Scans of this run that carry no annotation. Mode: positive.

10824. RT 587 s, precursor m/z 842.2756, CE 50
202.1628 84
389.1433 93
610.1461 100
642.6700 96

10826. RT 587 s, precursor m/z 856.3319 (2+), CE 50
261.0873 100
293.5840 21
439.8283 23
957.6285 23
1156.8040 24

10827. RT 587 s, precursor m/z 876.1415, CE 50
95.8528 55
164.6516 54
213.7770 61
261.0881 100
317.3086 57

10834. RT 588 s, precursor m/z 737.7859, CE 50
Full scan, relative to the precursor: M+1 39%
157.1335 5
261.0879 100
262.0910 6

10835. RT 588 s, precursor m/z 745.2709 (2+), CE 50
244.1691 19
261.0871 100
277.0625 67
507.1704 27

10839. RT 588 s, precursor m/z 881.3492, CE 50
125.4003 86
125.4130 89
143.5624 90
151.7286 78
426.0357 100

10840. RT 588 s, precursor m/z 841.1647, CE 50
134.6054 86
246.0503 94
287.0412 100
742.1879 100

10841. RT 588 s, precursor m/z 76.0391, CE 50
46.2520 59
76.0395 100

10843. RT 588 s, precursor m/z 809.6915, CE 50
228.4295 100
250.5161 87
332.9805 92
547.4521 85

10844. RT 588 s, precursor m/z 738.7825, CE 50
157.1334 4
261.0879 100
262.0907 34
263.0842 14

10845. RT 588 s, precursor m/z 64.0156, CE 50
40.3409 76
42.0037 78
42.0073 74
43.5984 79
44.2341 72
44.4125 77
44.5249 79
44.7568 77
45.8800 73
48.2193 70
48.2609 89
50.0428 100
51.8198 76
52.1313 80
55.7766 70
55.7948 90
55.8283 77
59.4676 96
61.0906 67
61.6405 73
61.9865 70

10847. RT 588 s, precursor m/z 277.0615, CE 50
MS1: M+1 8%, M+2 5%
80.0270 1
277.0619 100

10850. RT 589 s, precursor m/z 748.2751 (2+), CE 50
216.3488 20
261.0875 100
283.0695 96

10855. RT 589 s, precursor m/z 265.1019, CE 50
98.0791 7
114.0722 13
223.0106 7
247.0917 100

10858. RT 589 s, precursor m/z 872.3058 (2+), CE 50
202.3177 52
277.0618 100

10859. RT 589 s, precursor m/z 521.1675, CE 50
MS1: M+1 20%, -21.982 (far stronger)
261.0879 6
283.0381 2
283.0699 100
447.0615 3

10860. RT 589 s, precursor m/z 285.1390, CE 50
88.0757 16
131.1184 25
239.1070 21
240.1089 78
241.1025 100

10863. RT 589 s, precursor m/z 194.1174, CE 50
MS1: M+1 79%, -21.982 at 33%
58.0652 36
107.0494 29
135.0442 100
143.8769 13
194.1178 63

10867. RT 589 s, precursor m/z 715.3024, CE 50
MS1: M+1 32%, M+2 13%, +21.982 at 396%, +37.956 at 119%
131.1182 11
239.1061 100
252.8735 4

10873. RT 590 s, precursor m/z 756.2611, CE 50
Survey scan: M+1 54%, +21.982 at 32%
94.8385 93
145.4117 87
160.3231 100
236.4100 90
726.1588 90

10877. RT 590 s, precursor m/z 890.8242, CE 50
110.0715 100
242.5674 31
484.7962 23
651.6764 26

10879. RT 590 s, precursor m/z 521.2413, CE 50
79.0470 4
108.8487 4
160.8610 3
261.0880 5
283.0700 100

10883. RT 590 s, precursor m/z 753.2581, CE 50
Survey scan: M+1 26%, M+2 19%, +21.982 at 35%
94.3609 22
220.1183 23
228.4227 24
277.0633 100
559.8477 22

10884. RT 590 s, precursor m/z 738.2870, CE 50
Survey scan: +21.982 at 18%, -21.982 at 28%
125.0012 14
261.0888 100
262.0909 42
631.9113 11

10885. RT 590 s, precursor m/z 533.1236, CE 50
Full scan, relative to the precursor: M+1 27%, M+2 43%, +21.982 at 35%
159.6017 14
295.0252 100

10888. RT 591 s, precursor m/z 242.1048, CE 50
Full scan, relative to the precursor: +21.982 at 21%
55.6680 13
56.3005 13
75.3064 15
91.9383 15
141.1871 14
242.1067 100

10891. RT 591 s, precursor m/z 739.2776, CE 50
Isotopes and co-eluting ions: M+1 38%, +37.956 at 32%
252.2082 46
261.0876 100
323.0287 46
638.6555 55

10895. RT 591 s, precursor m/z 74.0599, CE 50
46.0651 100
74.0601 8

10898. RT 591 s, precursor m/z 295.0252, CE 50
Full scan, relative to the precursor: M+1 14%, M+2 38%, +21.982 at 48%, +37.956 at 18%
53.8813 38
55.5904 31
74.1841 36
88.6530 36
132.5534 35
164.6338 34
225.3156 36
235.6276 36
295.0270 100

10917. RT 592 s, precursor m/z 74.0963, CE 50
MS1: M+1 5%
46.0651 10
74.0964 100

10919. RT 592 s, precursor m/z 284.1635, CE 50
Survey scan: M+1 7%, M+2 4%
74.2788 19
82.3990 20
94.6476 17
106.4015 21
190.7375 19
235.6652 19
239.1047 100
240.1104 28

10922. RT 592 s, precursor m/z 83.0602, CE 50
42.0338 100
83.0603 35

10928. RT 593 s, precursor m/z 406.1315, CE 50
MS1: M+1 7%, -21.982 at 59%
78.9410 38
109.0701 43
197.8515 28
327.1469 34
359.8796 38
406.1317 100

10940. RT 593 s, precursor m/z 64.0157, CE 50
40.8157 85
46.4451 98
48.6889 86
59.0481 100

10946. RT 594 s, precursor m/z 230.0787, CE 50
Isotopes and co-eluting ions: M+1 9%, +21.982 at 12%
58.0653 100
87.9843 25
88.5480 27

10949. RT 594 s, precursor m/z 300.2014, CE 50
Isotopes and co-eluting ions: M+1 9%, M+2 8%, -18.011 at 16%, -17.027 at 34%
89.0599 86
130.1173 78
175.9208 69
177.3715 74
190.2722 100
196.6334 82
203.5326 72

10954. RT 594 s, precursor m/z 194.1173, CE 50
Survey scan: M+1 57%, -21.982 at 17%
58.0650 29
107.0494 25
135.0442 100
194.1176 59

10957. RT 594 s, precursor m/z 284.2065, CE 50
56.3086 56
89.0601 67
121.6540 55
181.0497 62
239.1059 100

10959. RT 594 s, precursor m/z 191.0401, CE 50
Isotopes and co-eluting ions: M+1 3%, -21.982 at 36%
54.8339 19
59.8097 18
111.7701 20
121.0214 16
191.0401 100

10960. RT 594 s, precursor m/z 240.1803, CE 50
63.6915 29
74.5339 26
132.1220 100

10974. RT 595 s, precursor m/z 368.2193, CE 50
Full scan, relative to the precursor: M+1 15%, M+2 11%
51.8201 79
127.2171 77
182.6412 78
182.9733 77
357.8163 100

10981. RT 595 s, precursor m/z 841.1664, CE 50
101.5093 69
110.0714 100
125.4117 79
133.8928 65
265.8663 86

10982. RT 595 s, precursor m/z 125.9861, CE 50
43.0160 13
63.6330 12
74.6014 16
108.0444 100

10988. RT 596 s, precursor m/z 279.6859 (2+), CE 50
60.0810 12
61.2217 11
70.0652 23
75.7885 11
84.0809 30
88.2296 10
95.4379 10
120.0805 25
124.2974 11
183.1486 29
206.1521 41
279.6856 100
306.2168 13
448.1871 10

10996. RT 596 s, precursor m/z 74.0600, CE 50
46.0651 100
74.0603 6

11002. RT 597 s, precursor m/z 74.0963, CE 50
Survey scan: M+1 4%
46.0651 11
74.0964 100

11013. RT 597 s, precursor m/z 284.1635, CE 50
90.2658 98
97.9769 95
131.2894 100
135.0039 95
160.6068 89

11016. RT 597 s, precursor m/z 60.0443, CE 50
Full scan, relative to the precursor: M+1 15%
42.0338 2
43.0178 33
46.6579 1
52.3422 1
60.0444 100

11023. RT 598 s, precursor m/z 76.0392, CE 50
43.9634 26
48.2418 26
53.0307 27
56.4851 25
76.0394 100

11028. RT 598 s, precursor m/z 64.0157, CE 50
45.4566 100

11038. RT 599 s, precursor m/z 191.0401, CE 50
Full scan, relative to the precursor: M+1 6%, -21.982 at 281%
116.6443 7
165.9750 7
173.0293 15
191.0402 100

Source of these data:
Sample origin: Homo sapiens (uninfected)
Instrument: Thermo Orbitrap Exploris 240
Dose: 41 µM
Health: uninfected
Material: red blood cells
Time: 12 h
Sample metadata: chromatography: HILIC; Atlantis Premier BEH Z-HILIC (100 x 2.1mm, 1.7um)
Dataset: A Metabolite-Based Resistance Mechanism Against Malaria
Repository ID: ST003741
